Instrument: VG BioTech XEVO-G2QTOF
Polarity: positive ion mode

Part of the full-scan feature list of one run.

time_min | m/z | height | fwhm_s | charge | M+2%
2.44 | 234.117 | 3.7e2 | 1 | - | -
2.44 | 202.105 | 3.5e2 | 1 | - | -
2.45 | 166.087 | 3.6e2 | 1 | - | -
2.45 | 182.986 | 3.2e2 | 2 | - | -
2.45 | 186.956 | 5.7e2 | 5 | - | -
2.46 | 203.139 | 6.4e2 | 1 | - | -
2.46 | 355.101 | 3.2e2 | 2 | - | -
2.46 | 128.951 | 7.1e2 | 1 | - | -
2.46 | 202.950 | 4.5e2 | 2 | - | -
2.47 | 252.140 | 6.1e2 | 1 | - | -
2.47 | 158.081 | 4.6e2 | 3 | - | -
2.47 | 283.166 | 2.9e2 | 0 | - | -
2.47 | 171.994 | 4.4e2 | 1 | - | -
2.47 | 252.146 | 4.2e2 | 1 | - | -
2.48 | 203.143 | 4.2e2 | 1 | - | -
2.48 | 130.963 | 4.9e2 | 1 | - | -
2.49 | 182.985 | 3.3e2 | 2 | - | -
2.49 | 171.990 | 4.7e2 | 1 | - | -
2.49 | 169.980 | 4.5e2 | 1 | - | -
2.50 | 141.954 | 3.3e2 | 1 | - | -
2.50 | 141.958 | 4.2e2 | 5 | - | -
2.50 | 235.142 | 8.0e2 | 2 | - | -
2.51 | 235.152 | 4.6e2 | 0 | - | -
2.51 | 235.146 | 7.0e2 | 1 | - | -
2.51 | 202.950 | 5.3e2 | 2 | - | -
2.51 | 186.957 | 4.7e2 | 1 | - | -
2.53 | 171.993 | 3.3e2 | 1 | - | -
2.54 | 202.952 | 4.5e2 | 1 | - | -
2.54 | 235.142 | 2.9e2 | 1 | - | -
2.55 | 186.954 | 5.0e2 | 2 | - | -
2.55 | 128.946 | 4.6e2 | 1 | - | -
2.56 | 128.951 | 5.5e2 | 8 | - | -
2.56 | 169.980 | 3.6e2 | 2 | - | -
2.57 | 342.212 | 5.2e2 | 2 | - | -
2.57 | 139.037 | 3.6e2 | 1 | - | -
2.57 | 335.110 | 3.2e2 | 2 | - | -
2.57 | 154.991 | 3.2e2 | 0 | - | -
2.58 | 169.976 | 4.9e2 | 2 | - | -
2.58 | 139.041 | 3.0e2 | 2 | - | -
2.58 | 111.020 | 4.2e2 | 1 | - | -
2.59 | 202.954 | 3.4e2 | 2 | - | -
2.59 | 135.102 | 3.2e2 | 2 | - | -
2.59 | 171.991 | 3.1e2 | 3 | - | -
2.64 | 298.104 | 3.2e2 | 1 | - | -
2.66 | 499.123 | 6.5e2 | 1 | - | -
2.66 | 711.198 | 5.1e2 | 1 | - | -
2.66 | 803.137 | 8.1e2 | 3 | - | -
2.66 | 735.656 | 3.7e2 | 2 | 1 | -
2.66 | 747.153 | 3.1e2 | 0 | - | -
2.66 | 141.959 | 3.0e2 | 2 | - | -
2.67 | 499.116 | 4.8e2 | 1 | - | -
2.67 | 518.128 | 3.1e2 | 2 | - | -
2.67 | 708.173 | 2.9e2 | 1 | - | -
2.67 | 169.976 | 4.0e2 | 2 | - | -
2.67 | 518.146 | 3.2e2 | 1 | - | -
2.67 | 499.131 | 4.5e2 | 1 | - | -
2.67 | 341.064 | 5.7e2 | 3 | - | -
2.67 | 707.158 | 3.4e2 | 1 | - | -
2.68 | 711.215 | 3.8e2 | 1 | - | -
2.68 | 707.197 | 7.0e2 | 1 | - | -
2.68 | 711.192 | 4.7e2 | 1 | - | -
2.68 | 128.953 | 3.8e2 | 1 | - | -
2.69 | 705.170 | 7.7e2 | 3 | 1 | -
2.69 | 705.163 | 7.4e2 | 2 | - | -
2.69 | 141.960 | 3.7e2 | 1 | - | -
2.69 | 499.117 | 4.3e2 | 1 | - | -
2.70 | 710.175 | 4.5e2 | 1 | - | -
2.70 | 182.987 | 3.5e2 | 1 | - | -
2.70 | 803.126 | 4.7e2 | 1 | - | -
2.70 | 448.190 | 6.6e2 | 1 | - | -
2.70 | 147.042 | 3.1e2 | 1 | - | -
2.71 | 448.214 | 3.3e2 | 1 | - | -
2.71 | 726.227 | 2.9e2 | 1 | - | -
2.71 | 448.182 | 4.4e2 | 1 | - | -
2.71 | 177.057 | 3.3e2 | 1 | - | -
2.72 | 448.200 | 5.9e2 | 1 | - | -
2.72 | 110.022 | 3.6e2 | 1 | - | -
2.72 | 169.046 | 4.5e2 | 1 | - | -
2.72 | 171.990 | 4.0e2 | 1 | - | -
2.72 | 499.124 | 2.9e2 | 1 | - | -
2.72 | 705.172 | 3.0e2 | 1 | - | -
2.72 | 723.184 | 3.2e2 | 1 | - | -
2.73 | 355.110 | 3.1e2 | 1 | - | -
2.73 | 355.095 | 7.8e2 | 1 | - | -
2.73 | 169.050 | 3.6e2 | 2 | - | -
2.73 | 111.019 | 4.0e2 | 1 | - | -
2.73 | 747.157 | 3.1e2 | 1 | - | -
2.74 | 128.950 | 5.0e2 | 2 | - | -
2.74 | 169.046 | 3.6e2 | 1 | - | -
2.74 | 402.568 | 3.2e2 | 1 | - | -
2.74 | 182.985 | 5.3e2 | 3 | - | -
2.74 | 710.209 | 6.9e2 | 3 | - | -
2.74 | 169.977 | 3.8e2 | 1 | - | -
2.75 | 707.185 | 5.0e2 | 1 | - | -
2.75 | 202.952 | 4.4e2 | 1 | - | -
2.75 | 186.955 | 4.6e2 | 2 | - | -
2.75 | 355.097 | 3.0e2 | 1 | - | -
2.75 | 128.946 | 3.0e2 | 1 | - | -
2.75 | 660.172 | 4.6e2 | 2 | - | -
2.75 | 517.147 | 3.6e2 | 1 | - | -
